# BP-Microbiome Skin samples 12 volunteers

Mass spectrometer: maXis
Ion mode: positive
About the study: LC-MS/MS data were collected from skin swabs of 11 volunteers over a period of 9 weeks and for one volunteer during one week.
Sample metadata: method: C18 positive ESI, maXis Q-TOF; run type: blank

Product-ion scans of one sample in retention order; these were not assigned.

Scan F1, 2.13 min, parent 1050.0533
114.1029(22.8)
129.0538(100.0)
130.0530(19.7)
498.8300(11.0)
593.2268(13.0)
604.5034(14.2)
621.3647(21.7)
726.3414(20.9)
742.8825(16.1)
794.8616(8.7)
844.6879(8.3)
849.5075(11.4)
850.1450(9.8)
856.7365(9.8)
857.1264(8.7)
865.5922(30.3)
901.1059(20.1)
943.9733(13.4)
945.0240(10.6)
1006.9664(11.0)
1011.1721(8.3)
1029.9255(13.8)

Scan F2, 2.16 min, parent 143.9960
84.9632(100.0)
102.0359(56.6)
111.0396(66.1)
114.9744(42.5)
126.9970(49.1)

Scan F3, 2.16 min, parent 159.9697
97.9707(73.0)
113.9620(65.0)
114.1191(34.9)
115.9784(36.5)
117.8809(65.0)
119.0384(41.3)
125.9887(74.6)
131.0524(68.2)
131.9780(79.3)
141.0893(96.8)
141.1649(22.2)
143.9966(100.0)
144.0611(63.4)

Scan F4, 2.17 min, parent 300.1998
89.0573(26.5)
109.1063(19.1)
123.9198(20.4)
133.0880(100.0)
134.0874(27.8)
155.0999(16.1)
179.1226(32.7)
180.1244(32.7)
221.1511(35.2)
239.1462(27.8)
243.0540(38.3)
255.1199(27.8)
269.2822(25.9)
282.9436(25.9)
283.0774(34.6)
283.1738(90.7)
283.2647(34.6)
284.1765(51.2)
285.1784(40.1)
300.1960(19.8)

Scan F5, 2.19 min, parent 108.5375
86.0072(24.6)
90.9507(32.4)
96.0071(32.4)
97.5148(62.0)
98.5129(100.0)
98.7930(10.6)

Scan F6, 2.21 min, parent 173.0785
125.9843(22.6)
131.9301(30.2)
146.0316(25.8)
155.9627(30.2)
173.0772(100.0)

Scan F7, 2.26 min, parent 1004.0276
309.1974(16.2)
470.7243(17.5)
642.1254(17.9)
683.1409(7.5)
752.9845(13.3)
794.2906(22.5)
836.5558(15.0)
857.7034(14.2)
864.9203(12.1)
899.3768(17.1)
924.7538(10.8)
943.9886(100.0)
944.0777(25.0)
944.9858(15.4)
945.1470(15.4)
949.5587(9.6)
990.9202(21.3)

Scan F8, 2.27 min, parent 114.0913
94.5461(9.8)
114.0925(100.0)

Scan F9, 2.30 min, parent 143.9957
85.0641(85.0)
88.0192(67.5)
97.0326(100.0)
98.9611(66.3)
104.9807(57.5)
120.0427(83.7)
128.9040(25.0)

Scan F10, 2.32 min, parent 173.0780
89.9394(39.7)
118.0645(37.6)
150.0151(33.3)
154.0274(34.0)
155.1174(48.9)
156.0994(27.0)
173.0819(100.0)

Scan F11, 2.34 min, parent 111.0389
87.0047(39.4)
88.0229(100.0)
90.0053(37.6)
90.9470(19.4)
96.0169(31.2)
97.0325(37.6)
99.0135(69.4)

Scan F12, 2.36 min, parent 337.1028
96.0422(80.6)
163.1413(54.2)
234.0582(13.9)
237.0114(43.1)
260.0653(100.0)
261.2079(62.5)
268.0441(84.7)
297.9340(48.6)
303.0756(54.2)
303.2106(52.8)
309.9073(61.1)
312.8961(57.0)
314.9002(57.0)

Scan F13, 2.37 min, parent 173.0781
97.0717(44.2)
128.1129(33.6)
137.0223(66.4)
150.0174(34.5)
154.9834(29.2)
173.0748(100.0)

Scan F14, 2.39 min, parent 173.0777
84.9632(63.5)
113.0598(66.2)
114.0915(78.3)
120.9810(59.5)
131.9346(75.6)
150.0173(45.9)
155.1048(100.0)

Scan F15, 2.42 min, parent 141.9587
82.0278(67.6)
99.9542(66.2)
111.0417(100.0)
114.9638(80.9)

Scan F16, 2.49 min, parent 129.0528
83.0845(33.9)
110.0187(49.5)
129.0523(100.0)

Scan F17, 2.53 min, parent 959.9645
196.1738(34.2)
221.1130(34.2)
233.0770(28.3)
364.8869(35.0)
429.8089(20.0)
501.1956(32.5)
569.9246(17.5)
628.0235(27.5)
659.1174(50.0)
715.1667(46.7)
730.7423(52.5)
776.6243(37.5)
778.9473(33.3)
793.9606(21.7)
804.5771(35.0)
841.7161(42.5)
847.5514(21.7)
895.0840(31.7)
915.3057(17.5)
932.9032(31.7)
958.1425(41.7)
959.9656(100.0)

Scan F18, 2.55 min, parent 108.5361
91.2734(7.4)
98.5115(100.0)
98.7476(6.0)
98.9452(8.1)

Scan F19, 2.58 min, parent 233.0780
149.9371(26.4)
174.1977(4.7)
217.1196(30.2)
231.2412(24.0)
233.0761(100.0)

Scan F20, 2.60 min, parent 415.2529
89.0581(55.5)
101.0044(48.2)
123.1201(31.8)
130.0531(25.5)
131.0707(68.2)
131.1617(32.7)
133.0866(69.1)
135.0399(16.4)
159.0614(49.1)
176.0840(48.2)
177.1090(46.4)
216.1219(55.5)
221.1512(59.1)
246.1352(30.0)
356.9331(32.7)
358.9491(10.9)
371.2290(30.9)
413.2589(60.0)
413.3558(26.4)
415.2578(100.0)

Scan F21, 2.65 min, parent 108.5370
87.0051(100.0)
90.9470(35.8)
96.1241(18.2)
98.8800(12.4)

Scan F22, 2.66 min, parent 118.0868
97.0345(39.3)
118.0879(100.0)

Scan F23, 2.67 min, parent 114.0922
82.5364(58.7)
91.5414(48.6)
114.0928(100.0)

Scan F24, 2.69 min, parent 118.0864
118.0342(28.4)
118.0853(100.0)
118.1141(25.5)

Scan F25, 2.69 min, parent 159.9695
102.9456(30.9)
113.0852(43.9)
117.9716(33.3)
141.0894(9.8)
159.9695(100.0)

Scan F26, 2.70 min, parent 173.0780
109.1001(44.2)
133.0169(47.8)
139.0706(47.8)
150.0141(74.3)
155.1049(38.9)
158.0026(46.9)
173.0765(100.0)

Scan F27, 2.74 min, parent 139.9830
84.9614(41.2)
102.8770(54.4)
102.9698(92.1)
116.9675(64.0)
120.9788(47.4)
125.9887(45.6)
139.9825(100.0)

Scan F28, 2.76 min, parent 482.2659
129.0529(66.3)
220.9177(37.7)
288.9238(65.0)
335.3108(24.7)
367.0618(53.3)
390.0693(62.3)
392.2869(100.0)
434.9590(39.0)
435.8343(50.7)
479.7032(7.8)
480.3261(27.3)

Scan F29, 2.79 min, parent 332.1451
136.0721(26.5)
149.0575(100.0)
150.0636(36.4)
194.9308(5.3)
196.8674(37.7)
240.1494(25.2)
254.8658(41.7)
287.1456(37.7)
304.9332(38.4)
313.2019(22.5)
313.2722(25.2)

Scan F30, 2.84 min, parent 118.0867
94.9659(7.8)
118.0852(100.0)

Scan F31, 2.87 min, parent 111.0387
81.5191(50.8)
86.9982(41.1)
98.5154(100.0)
99.5342(75.4)
111.0418(34.4)

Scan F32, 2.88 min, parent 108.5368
89.9676(44.3)
92.0499(33.3)
98.5135(100.0)

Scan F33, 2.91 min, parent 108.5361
77.9970(53.3)
87.0056(21.2)
98.5093(100.0)
98.8187(13.9)

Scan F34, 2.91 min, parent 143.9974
84.9608(100.0)
85.0090(30.3)
100.0289(51.5)
120.0252(83.3)
121.9669(78.8)
125.0288(75.8)

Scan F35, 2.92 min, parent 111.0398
81.9397(73.9)
88.0229(100.0)
97.8626(8.7)

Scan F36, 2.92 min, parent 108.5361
88.5066(22.6)
89.9600(21.4)
95.0124(31.7)
97.5141(58.7)
98.3154(13.9)
98.5118(100.0)
98.5758(16.3)
99.9543(16.7)

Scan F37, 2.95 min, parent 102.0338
79.0168(100.0)
88.0266(40.4)
97.0275(69.3)

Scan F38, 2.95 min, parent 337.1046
82.9450(44.4)
89.0573(88.9)
166.1256(100.0)
251.1190(58.7)
272.9779(57.1)
278.8091(80.9)
298.8886(76.1)
319.2293(66.6)
326.1714(58.7)
329.1942(31.7)
335.2125(88.9)
335.2380(63.5)

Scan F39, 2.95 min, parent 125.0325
81.0155(34.8)
86.9926(66.7)
101.5245(100.0)
110.5291(82.6)

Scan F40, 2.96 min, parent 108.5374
87.0019(80.7)
90.9451(82.3)
96.0091(100.0)
98.9867(58.1)
100.0079(56.4)
100.0914(48.4)

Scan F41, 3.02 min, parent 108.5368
87.0056(33.3)
97.5158(35.6)
98.0101(26.4)
98.5133(100.0)

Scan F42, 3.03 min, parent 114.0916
94.0441(48.2)
114.0908(100.0)

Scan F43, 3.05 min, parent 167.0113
120.0796(30.9)
124.0858(46.3)
130.9386(50.4)
131.0660(100.0)
132.0054(42.3)
149.1178(22.8)
151.0935(48.8)
163.1133(14.6)

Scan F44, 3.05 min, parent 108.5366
86.0108(48.5)
98.5127(100.0)
98.8997(7.2)
99.4005(19.8)
99.4500(12.0)

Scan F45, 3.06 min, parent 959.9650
223.1007(23.5)
268.1059(36.7)
370.9799(32.5)
480.5221(43.4)
480.9798(27.7)
606.8324(16.9)
640.6953(21.1)
651.9655(25.3)
676.9507(31.3)
701.7631(20.5)
710.8344(17.5)
714.1190(28.3)
733.3771(23.5)
750.9344(19.3)
776.0917(33.1)
816.8419(25.3)
833.9815(22.3)
859.8060(16.3)
870.8290(15.7)
955.4419(17.5)
957.9753(56.0)
959.9634(100.0)

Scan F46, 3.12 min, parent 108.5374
86.0053(42.1)
87.0047(35.3)
88.4990(8.4)
88.6075(7.4)
89.5099(33.2)
97.5178(32.6)
98.5112(100.0)

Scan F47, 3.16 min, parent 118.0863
100.0238(27.4)
118.0878(100.0)

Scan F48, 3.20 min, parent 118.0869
78.0128(23.6)
118.0873(100.0)

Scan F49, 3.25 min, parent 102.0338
79.0186(30.8)
81.5227(50.0)
88.0248(100.0)
90.5247(13.0)
95.2664(4.1)
97.0277(37.0)
99.5373(15.1)

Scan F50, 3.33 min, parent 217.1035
145.0219(27.4)
157.0818(50.4)
165.0971(68.2)
179.0083(42.5)
184.1082(40.7)
191.0205(48.7)
192.9708(47.8)
200.0038(60.2)
215.0185(24.8)
217.1002(100.0)

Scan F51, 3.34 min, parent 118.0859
104.5188(19.1)
118.0859(100.0)

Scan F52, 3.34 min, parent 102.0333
79.0209(61.8)
88.0210(100.0)
97.0285(26.0)
102.0319(45.5)

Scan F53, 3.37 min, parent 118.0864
98.9571(11.4)
118.0863(100.0)

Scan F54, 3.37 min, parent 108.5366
87.0051(54.9)
98.5119(100.0)

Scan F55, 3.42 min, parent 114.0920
106.7150(14.0)
108.6562(39.3)
114.0940(100.0)

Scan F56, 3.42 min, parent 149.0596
113.0387(59.0)
113.9621(40.2)
121.0247(24.6)
130.9705(39.4)
149.0573(100.0)

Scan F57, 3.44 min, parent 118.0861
117.1481(46.3)
118.0363(33.5)
118.0887(100.0)
118.1270(36.9)

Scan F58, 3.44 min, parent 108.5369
95.5091(42.8)
97.5140(97.8)
98.0120(42.0)
98.5133(100.0)
99.0104(37.4)

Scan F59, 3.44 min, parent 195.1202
93.9689(23.1)
136.0767(92.3)
149.0935(73.8)
154.9612(75.4)
176.0918(67.7)
176.9846(52.3)
177.1089(100.0)
179.0960(75.4)
195.1169(60.0)

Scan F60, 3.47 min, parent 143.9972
80.0575(37.7)
91.0266(100.0)
100.0274(48.6)
102.0319(34.3)
102.9678(33.6)
107.0849(32.9)
111.0371(42.5)
111.0543(43.1)
120.0251(33.6)
120.0426(39.0)
126.9612(51.4)

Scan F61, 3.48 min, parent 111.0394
79.0186(77.9)
88.0247(98.7)
96.0091(45.5)
99.0094(79.2)
99.9086(39.0)
100.0338(100.0)

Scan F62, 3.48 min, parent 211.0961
107.0665(42.3)
109.0669(61.3)
143.1107(36.9)
149.0585(100.0)
175.0961(48.7)
175.1277(43.2)
175.1935(18.0)
176.0998(61.3)
180.1165(68.5)
184.9941(37.8)
187.9585(35.1)
193.0454(12.6)
195.0697(39.6)
195.1197(43.2)

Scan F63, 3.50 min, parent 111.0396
87.0027(84.2)
87.0242(68.4)
97.0271(85.5)
99.0144(100.0)
109.0357(71.0)
